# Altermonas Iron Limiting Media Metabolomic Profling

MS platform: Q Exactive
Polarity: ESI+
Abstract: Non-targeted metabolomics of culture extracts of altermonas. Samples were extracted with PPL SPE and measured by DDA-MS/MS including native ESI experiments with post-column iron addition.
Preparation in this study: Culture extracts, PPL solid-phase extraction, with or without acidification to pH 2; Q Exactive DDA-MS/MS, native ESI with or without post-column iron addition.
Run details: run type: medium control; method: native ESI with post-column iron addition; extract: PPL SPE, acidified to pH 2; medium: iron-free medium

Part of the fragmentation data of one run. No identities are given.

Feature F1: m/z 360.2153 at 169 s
[84.045,4];
[86.097,100];
[130.050,3];
[132.102,4];
[185.165,5];
[217.133,2];
[229.118,10];
[231.170,27];
[243.134,12];
[263.139,9]

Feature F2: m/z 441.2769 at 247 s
[86.097,16];
[98.061,3];
[100.040,3];
[116.071,2];
[120.081,2];
[124.076,4];
[132.102,4];
[152.071,4];
[166.087,4];
[167.090,3];
[168.102,2];
[169.097,11];
[170.081,12];
[180.066,3];
[183.149,10];
[197.092,100];
[198.076,70];
[211.144,7];
[228.102,30];
[229.155,5];
[265.155,12];
[282.181,12];
[283.166,3];
[293.150,7];
[310.177,15];
[311.160,24];
[342.240,4];
[424.245,33]

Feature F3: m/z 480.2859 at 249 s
[86.095,5];
[110.070,2];
[121.038,3];
[149.108,17];
[151.123,2];
[176.118,45];
[177.103,7];
[187.086,3];
[195.113,4];
[204.114,8];
[206.129,2];
[207.113,2];
[208.097,2];
[222.126,3];
[244.109,2];
[248.176,6];
[260.124,2];
[275.187,3];
[286.155,3];
[289.203,13];
[291.171,2];
[294.182,23];
[321.192,21];
[332.161,7];
[335.208,100];
[363.203,3];
[434.274,2];
[480.285,36]

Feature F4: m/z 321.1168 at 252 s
[86.097,7];
[120.056,3];
[120.081,3];
[136.051,11];
[162.091,5];
[163.062,5];
[164.046,22];
[175.062,19];
[180.041,14];
[189.041,3];
[190.084,3];
[207.051,46];
[208.036,14];
[208.058,5];
[208.073,7];
[208.096,6];
[219.052,3];
[222.074,5];
[222.110,5];
[229.109,4];
[231.124,77];
[257.104,12];
[275.114,100];
[275.145,6];
[275.172,6];
[277.130,49];
[303.108,8];
[321.114,40]

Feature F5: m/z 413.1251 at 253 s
[86.097,5];
[168.970,7];
[184.965,4];
[203.048,2];
[212.959,75];
[213.967,4];
[225.124,2];
[230.970,7];
[231.977,3];
[241.027,3];
[242.034,3];
[269.022,7];
[270.030,100];
[285.053,5];
[288.040,12];
[298.097,3];
[311.057,4];
[312.077,4];
[326.092,8];
[344.103,2];
[372.098,19];
[390.109,5]

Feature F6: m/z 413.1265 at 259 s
[86.097,5];
[168.969,5];
[184.965,2];
[212.960,45];
[213.967,6];
[227.176,7];
[230.970,5];
[231.978,4];
[242.035,3];
[244.051,3];
[255.042,3];
[269.022,2];
[270.030,100];
[283.038,3];
[288.040,12];
[298.097,3];
[301.048,4];
[311.056,4];
[312.077,5];
[326.093,9];
[372.098,19];
[390.109,5]

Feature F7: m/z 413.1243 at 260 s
[86.097,6];
[168.970,6];
[184.965,2];
[212.960,45];
[213.967,5];
[227.176,3];
[230.970,4];
[231.978,4];
[242.035,4];
[244.051,3];
[255.043,3];
[263.140,3];
[269.022,2];
[270.030,100];
[283.038,2];
[288.040,12];
[298.098,4];
[300.075,2];
[301.049,5];
[311.057,4];
[312.077,4];
[326.092,7];
[344.104,2];
[372.098,20];
[390.109,5]

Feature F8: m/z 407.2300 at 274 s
[86.097,4];
[120.081,3];
[126.055,3];
[137.071,7];
[163.073,25];
[177.089,63];
[179.118,38];
[193.134,19];
[207.098,37];
[207.113,100];
[209.129,3];
[221.129,26];
[235.108,39];
[239.124,7];
[241.155,3];
[249.123,9];
[253.140,6];
[269.136,15];
[283.152,18];
[294.150,2];
[301.162,3];
[320.197,16];
[366.203,35]

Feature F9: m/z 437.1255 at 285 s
[86.097,10];
[163.073,5];
[177.088,12];
[207.099,11];
[239.047,7];
[251.084,6];
[253.027,7];
[253.064,15];
[267.043,7];
[268.052,7];
[269.058,8];
[270.030,7];
[271.038,5];
[278.107,15];
[280.087,19];
[281.058,37];
[282.034,5];
[286.061,13];
[292.087,8];
[295.074,34];
[296.118,20];
[299.069,6];
[306.101,6];
[308.082,5];
[309.090,14];
[310.097,6];
[324.113,100];
[338.092,6]

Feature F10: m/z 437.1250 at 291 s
[209.036,4];
[226.055,5];
[227.046,4];
[237.069,4];
[240.055,5];
[251.048,5];
[253.027,14];
[253.063,24];
[258.066,4];
[265.064,4];
[265.099,4];
[267.043,4];
[268.052,8];
[269.058,13];
[271.038,8];
[278.108,12];
[280.087,7];
[281.058,47];
[281.106,4];
[286.061,24];
[294.067,4];
[295.074,17];
[296.118,12];
[299.069,13];
[309.053,7];
[309.089,17];
[310.097,5];
[324.113,100]

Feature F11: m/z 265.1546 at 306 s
[118.087,3];
[120.081,100];
[121.085,2];
[124.076,6];
[151.087,5];
[152.071,7];
[166.086,10];
[181.134,4];
[191.154,4];
[192.126,3];
[207.136,5];
[219.115,3];
[219.149,25];
[221.165,15];
[247.146,6];
[265.152,86]

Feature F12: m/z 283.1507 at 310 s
[86.097,2];
[138.092,2];
[151.087,3];
[177.088,100];
[192.138,5];
[207.099,13];
[221.165,3];
[238.144,3];
[247.145,2];
[265.155,18]

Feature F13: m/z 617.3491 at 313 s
[86.097,3];
[163.073,24];
[165.088,27];
[177.088,100];
[195.099,28];
[207.099,86];
[209.115,3];
[239.125,23];
[253.141,14];
[269.137,5];
[271.152,5];
[283.151,61];
[301.162,12];
[315.177,5]

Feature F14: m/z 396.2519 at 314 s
[86.097,3];
[151.051,2];
[152.107,100];
[180.102,69];
[217.155,4];
[219.113,4];
[237.123,3];
[251.175,7];
[265.118,4];
[279.170,17];
[304.107,3]

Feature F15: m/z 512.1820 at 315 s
[86.097,12];
[140.016,14];
[144.011,10];
[156.047,7];
[157.990,5];
[158.026,13];
[187.053,5];
[200.000,5];
[201.068,6];
[211.089,8];
[215.084,7];
[225.105,10];
[228.068,5];
[229.100,12];
[240.068,28];
[242.085,5];
[243.116,7];
[256.063,25];
[257.071,14];
[258.080,5];
[309.126,7];
[311.142,51];
[323.142,13];
[324.088,6];
[325.157,76];
[355.132,57];
[369.147,100];
[422.186,4]

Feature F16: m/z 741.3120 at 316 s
[86.097,3];
[140.016,4];
[144.011,7];
[157.990,4];
[158.026,5];
[187.053,4];
[215.084,8];
[229.076,4];
[229.100,10];
[240.068,18];
[242.083,3];
[256.063,18];
[257.072,12];
[271.050,5];
[309.126,6];
[311.142,64];
[323.143,8];
[324.087,5];
[325.157,54];
[339.113,3];
[355.132,100];
[369.147,94];
[396.157,4];
[410.173,4];
[422.187,9];
[436.167,4];
[468.193,9];
[500.181,8]

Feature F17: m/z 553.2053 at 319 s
[144.011,11];
[157.990,4];
[162.021,3];
[185.985,4];
[187.053,6];
[197.074,4];
[198.081,3];
[215.084,15];
[229.078,3];
[240.068,19];
[242.084,4];
[243.079,4];
[255.079,3];
[256.063,15];
[257.071,9];
[258.080,3];
[271.050,3];
[273.090,3];
[309.126,10];
[311.142,61];
[324.085,4];
[325.095,3];
[355.132,100];
[379.132,5];
[396.160,4];
[411.121,3];
[422.186,6];
[499.214,3]

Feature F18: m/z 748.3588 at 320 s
[408.175,3];
[437.203,4];
[439.178,2];
[440.188,7];
[450.172,2];
[453.196,3];
[463.180,2];
[465.196,10];
[468.183,3];
[481.192,5];
[483.207,61];
[486.194,8];
[501.218,100];
[504.204,11];
[519.228,82]

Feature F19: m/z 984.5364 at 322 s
[337.253,2];
[408.174,3];
[412.286,6];
[437.203,5];
[440.187,4];
[450.172,3];
[455.212,3];
[457.190,2];
[463.177,3];
[465.197,11];
[468.186,2];
[481.192,5];
[483.207,68];
[486.194,8];
[501.218,100];
[504.205,12];
[519.228,76];
[984.534,5]

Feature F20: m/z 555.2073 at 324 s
[86.097,4];
[253.196,6];
[391.196,3];
[419.191,3];
[429.162,4];
[450.172,3];
[453.195,4];
[465.197,18];
[468.185,2];
[481.205,3];
[483.207,87];
[486.194,15];
[499.220,2];
[501.219,100];
[519.182,8]

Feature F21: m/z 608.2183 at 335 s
[86.097,3];
[195.196,4];
[234.996,6];
[253.196,6];
[281.003,6];
[342.044,7];
[343.052,4];
[344.063,8];
[355.055,10];
[356.063,9];
[357.070,52];
[359.784,4];
[449.092,6];
[464.241,4];
[504.150,11];
[508.149,5];
[519.180,4];
[521.190,12];
[531.174,12];
[534.159,5];
[539.196,5];
[549.186,100];
[567.196,95]

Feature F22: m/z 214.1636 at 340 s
[86.097,6];
[87.100,4];
[90.904,16];
[131.930,59];
[140.143,2];
[141.147,6];
[149.941,100];
[167.951,5];
[168.138,6];
[169.142,5];
[172.957,15];
[186.169,5];
[214.163,18]

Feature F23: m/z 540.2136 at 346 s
[86.097,8];
[140.016,15];
[156.047,7];
[158.026,16];
[176.037,6];
[201.069,4];
[212.037,4];
[223.089,5];
[225.105,19];
[226.113,4];
[228.032,4];
[242.084,4];
[243.115,12];
[254.084,21];
[269.095,8];
[270.079,15];
[271.086,11];
[287.106,6];
[295.110,4];
[324.089,8];
[337.158,13];
[339.173,82];
[353.124,5];
[383.163,100];
[407.164,5];
[424.189,4];
[450.217,6];
[453.169,5]

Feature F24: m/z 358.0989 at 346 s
[86.097,24];
[90.948,11];
[99.949,5];
[101.964,5];
[143.975,5];
[158.026,12];
[160.022,31];
[170.998,6];
[173.013,5];
[176.037,5];
[178.033,100];
[185.985,7];
[186.021,6];
[191.024,5];
[200.037,16];
[201.049,9];
[202.033,11];
[204.032,5];
[217.092,5];
[230.028,44];
[232.007,9];
[248.038,19];
[250.017,15];
[258.059,11];
[270.789,17];
[273.082,29];
[289.077,10];
[293.805,12]

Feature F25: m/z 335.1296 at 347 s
[90.948,21];
[99.949,12];
[101.964,12];
[113.964,18];
[114.972,10];
[121.966,8];
[128.951,10];
[129.959,16];
[130.967,11];
[132.982,10];
[138.959,12];
[143.975,11];
[148.977,7];
[150.993,11];
[155.003,17];
[156.970,20];
[170.998,10];
[173.014,28];
[182.050,10];
[186.022,9];
[191.024,27];
[198.855,14];
[208.883,54];
[214.040,21];
[226.894,55];
[270.839,100];
[288.850,15];
[293.855,53]

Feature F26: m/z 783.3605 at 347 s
[140.016,5];
[156.047,3];
[158.026,7];
[225.105,9];
[226.113,3];
[242.084,3];
[243.115,6];
[254.084,13];
[269.095,6];
[270.079,11];
[271.086,8];
[287.106,4];
[295.110,3];
[324.089,6];
[337.157,10];
[339.173,60];
[352.145,3];
[353.125,6];
[383.163,100];
[399.133,3];
[407.165,5];
[424.190,4];
[450.218,7];
[453.169,4];
[464.197,4];
[496.223,5];
[510.204,3];
[528.213,8]

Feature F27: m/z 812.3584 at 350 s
[126.022,2];
[148.004,6];
[290.014,3];
[317.038,3];
[337.253,4];
[355.054,3];
[395.254,3];
[413.266,3];
[462.268,8];
[463.268,2];
[489.164,8];
[490.171,27];
[500.155,10];
[503.178,4];
[505.196,10];
[515.180,14];
[516.188,8];
[518.166,6];
[523.204,3];
[533.190,100];
[534.197,6];
[536.177,4];
[538.280,3];
[551.200,84];
[552.203,5];
[554.187,22];
[569.211,54];
[570.215,2]

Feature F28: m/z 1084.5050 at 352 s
[407.086,2];
[490.170,4];
[500.157,8];
[515.181,16];
[516.184,3];
[518.163,4];
[533.190,50];
[536.177,8];
[551.200,100]

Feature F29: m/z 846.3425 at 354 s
[290.015,4];
[317.038,3];
[355.055,4];
[424.086,2];
[461.127,2];
[473.133,2];
[474.141,2];
[489.166,8];
[490.171,28];
[500.156,14];
[503.179,4];
[505.194,8];
[514.169,2];
[515.181,19];
[516.186,12];
[518.166,7];
[523.207,2];
[532.182,2];
[533.190,100];
[534.197,7];
[536.179,5];
[549.187,2];
[550.191,3];
[551.200,91];
[552.208,5];
[554.187,20];
[569.212,48];
[570.216,3]

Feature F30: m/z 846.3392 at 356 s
[91.919,3];
[177.088,3];
[253.196,3];
[290.016,3];
[317.039,5];
[321.155,3];
[337.253,5];
[355.056,3];
[356.059,3];
[372.053,3];
[462.264,7];
[489.162,7];
[490.172,27];
[500.156,14];
[503.176,4];
[505.193,10];
[515.180,16];
[516.181,14];
[518.167,7];
[532.180,3];
[533.190,100];
[534.199,12];
[536.174,6];
[551.202,83];
[552.203,10];
[554.190,17];
[569.212,44];
[570.220,7]

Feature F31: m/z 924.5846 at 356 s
[126.022,17];
[159.117,2];
[199.148,4];
[208.064,5];
[209.132,10];
[211.149,2];
[213.164,4];
[227.143,10];
[227.180,4];
[319.243,17];
[337.252,36];
[462.268,100];
[480.278,24];
[498.288,11]

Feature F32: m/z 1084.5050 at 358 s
[76.872,4];
[126.993,2];
[208.133,3];
[302.920,2];
[490.175,3];
[500.155,7];
[515.181,17];
[518.166,7];
[533.190,44];
[534.197,2];
[536.173,5];
[551.200,100];
[569.215,3];
[632.496,2];
[775.576,2];
[956.641,3];
[1044.871,3]

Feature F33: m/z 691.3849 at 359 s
[163.073,28];
[177.089,100];
[207.099,92];
[209.115,3];
[223.131,2];
[237.110,4];
[239.125,15];
[253.141,11];
[269.136,6];
[283.152,49];
[301.162,8];
[315.177,3];
[329.194,3];
[359.204,3];
[377.215,3];
[597.322,4]

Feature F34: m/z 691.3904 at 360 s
[163.073,36];
[177.089,100];
[207.099,84];
[209.115,3];
[223.130,2];
[237.110,3];
[239.125,22];
[253.141,13];
[269.136,6];
[283.152,47];
[301.163,9];
[313.161,2];
[315.178,4];
[329.193,2];
[333.188,2];
[359.204,3];
[377.213,3];
[597.320,3]

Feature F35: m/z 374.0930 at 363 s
[114.056,3];
[222.034,4];
[250.028,3];
[251.037,5];
[253.987,3];
[259.169,2];
[264.045,2];
[268.039,52];
[269.048,4];
[274.053,23];
[277.016,5];
[291.055,4];
[292.065,4];
[295.026,10];
[300.032,8];
[310.049,3];
[318.043,6];
[328.061,10];
[333.066,100];
[333.167,8];
[351.077,58];
[356.266,9];
[374.093,15]

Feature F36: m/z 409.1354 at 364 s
[115.960,4];
[133.970,8];
[197.129,5];
[217.159,38];
[232.182,100];
[265.052,7];
[294.092,6];
[296.086,6];
[306.108,11];
[309.041,22];
[309.094,6];
[310.053,6];
[311.037,11];
[314.098,7];
[324.119,11];
[327.053,7];
[329.049,7];
[332.059,4];
[333.067,13];
[348.103,9];
[351.088,23];
[355.263,17];
[366.113,40];
[368.108,32];
[380.092,15];
[386.119,7];
[389.128,4];
[409.135,4]

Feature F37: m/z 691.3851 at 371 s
[163.073,6];
[177.089,100];
[207.099,87];
[239.125,3];
[253.141,9];
[269.134,5];
[283.152,63];
[301.162,12];
[313.162,2];
[345.187,2]

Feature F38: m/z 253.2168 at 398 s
[81.071,4];
[86.097,16];
[87.100,9];
[95.086,4];
[98.061,4];
[109.102,3];
[184.153,4];
[211.144,22];
[212.148,100];
[235.133,2]

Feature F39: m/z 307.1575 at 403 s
[80.948,5];
[86.097,3];
[120.081,4];
[149.024,6];
[197.012,18];
[198.991,12];
[210.990,4];
[213.007,29];
[214.986,50];
[225.043,13];
[229.002,100];
[230.981,10];
[231.018,4];
[232.997,17];
[236.023,2];
[239.059,20];
[241.038,14];
[247.012,29];
[248.991,7];
[252.017,5];
[255.054,22];
[257.033,31];
[261.098,2];
[267.090,11];
[275.043,10];
[283.085,8];
[307.158,61]

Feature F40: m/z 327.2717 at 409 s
[77.006,34];
[81.071,4];
[83.086,4];
[89.060,4];
[95.016,100];
[95.086,4];
[97.102,4];
[98.985,8];
[105.034,30];
[109.102,3];
[111.117,3];
[113.027,3];
[117.037,2];
[118.032,12];
[223.076,3];
[309.261,4]

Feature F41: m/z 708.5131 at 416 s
[128.888,4];
[327.078,11];
[346.715,3];
[383.141,24];
[439.203,53];
[495.266,100];
[528.853,4];
[551.331,55];
[607.392,56];
[663.456,50]

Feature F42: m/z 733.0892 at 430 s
[91.920,4];
[93.973,3];
[124.975,3];
[126.960,3];
[151.086,3];
[304.794,3];
[328.818,4];
[338.801,8];
[356.811,19];
[366.794,21];
[382.671,3];
[384.806,83];
[407.824,7];
[411.791,4];
[438.781,100];
[442.827,4];
[456.790,21];
[479.683,4];
[479.808,12];
[559.919,4]

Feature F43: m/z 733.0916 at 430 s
[76.873,4];
[83.882,3];
[118.878,3];
[193.886,3];
[244.850,4];
[338.800,9];
[356.812,19];
[363.793,4];
[366.794,20];
[382.095,3];
[384.806,65];
[384.851,6];
[391.928,3];
[393.782,4];
[407.823,6];
[438.780,100];
[438.841,5];
[456.792,16];
[473.661,3];
[479.807,12];
[602.914,4]

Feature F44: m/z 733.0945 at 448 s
[76.023,3];
[91.921,4];
[95.087,4];
[117.988,3];
[261.990,3];
[338.799,8];
[356.810,24];
[366.796,19];
[384.806,78];
[407.821,6];
[438.781,100];
[456.792,18];
[479.809,11];
[482.694,4];
[590.033,4];
[668.157,4]

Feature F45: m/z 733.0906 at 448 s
[187.966,4];
[226.183,4];
[236.165,4];
[284.881,4];
[328.815,5];
[338.801,12];
[356.811,20];
[366.794,29];
[369.778,4];
[384.807,74];
[384.856,4];
[407.823,6];
[411.790,6];
[438.780,100];
[456.790,23];
[479.806,9];
[513.168,4]

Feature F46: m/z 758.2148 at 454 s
[91.058,25];
[114.074,3];
[149.045,14];
[167.056,32];
[221.084,7];
[225.043,18];
[227.023,3];
[239.095,24];
[281.050,11];
[283.032,5];
[285.010,9];
[295.104,2];
[299.062,100];
[324.986,3];
[341.019,4];
[342.998,5];
[344.976,15];
[355.069,13];
[359.028,35];
[415.036,14];
[429.089,13];
[503.109,7]

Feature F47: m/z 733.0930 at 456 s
[153.107,2];
[183.007,3];
[284.881,5];
[328.816,6];
[338.801,8];
[356.812,21];
[366.796,24];
[384.760,5];
[384.807,75];
[393.781,5];
[407.824,7];
[411.791,6];
[413.771,4];
[431.787,3];
[438.724,6];
[438.781,100];
[456.792,19];
[479.807,11]

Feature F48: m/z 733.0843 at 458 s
[207.826,3];
[308.809,5];
[318.793,13];
[319.367,3];
[336.803,13];
[338.801,10];
[356.812,15];
[363.794,8];
[366.796,21];
[381.801,6];
[384.807,65];
[408.788,8];
[426.799,9];
[438.780,100];
[456.791,19];
[479.804,11];
[508.240,4];
[591.529,8];
[592.534,5]

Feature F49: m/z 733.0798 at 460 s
[93.115,4];
[227.274,3];
[318.792,10];
[336.803,17];
[338.800,11];
[349.792,3];
[356.811,18];
[363.791,7];
[366.796,22];
[381.798,3];
[384.806,74];
[407.821,4];
[408.788,7];
[411.792,6];
[426.798,14];
[438.780,100];
[456.791,21];
[479.806,10];
[536.185,4];
[589.602,4];
[591.534,9];
[717.355,4];
[728.067,5]

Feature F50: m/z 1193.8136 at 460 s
[154.989,4];
[156.092,4];
[173.863,5];
[173.881,5];
[189.017,5];
[301.142,12];
[413.267,100];
[414.269,51]

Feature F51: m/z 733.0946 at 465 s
[154.956,2];
[305.191,3];
[328.816,2];
[338.801,10];
[356.811,16];
[366.796,23];
[369.785,2];
[379.827,3];
[384.806,70];
[407.822,6];
[413.769,3];
[438.780,100];
[456.791,19];
[479.806,10];
[591.538,3];
[592.538,3]
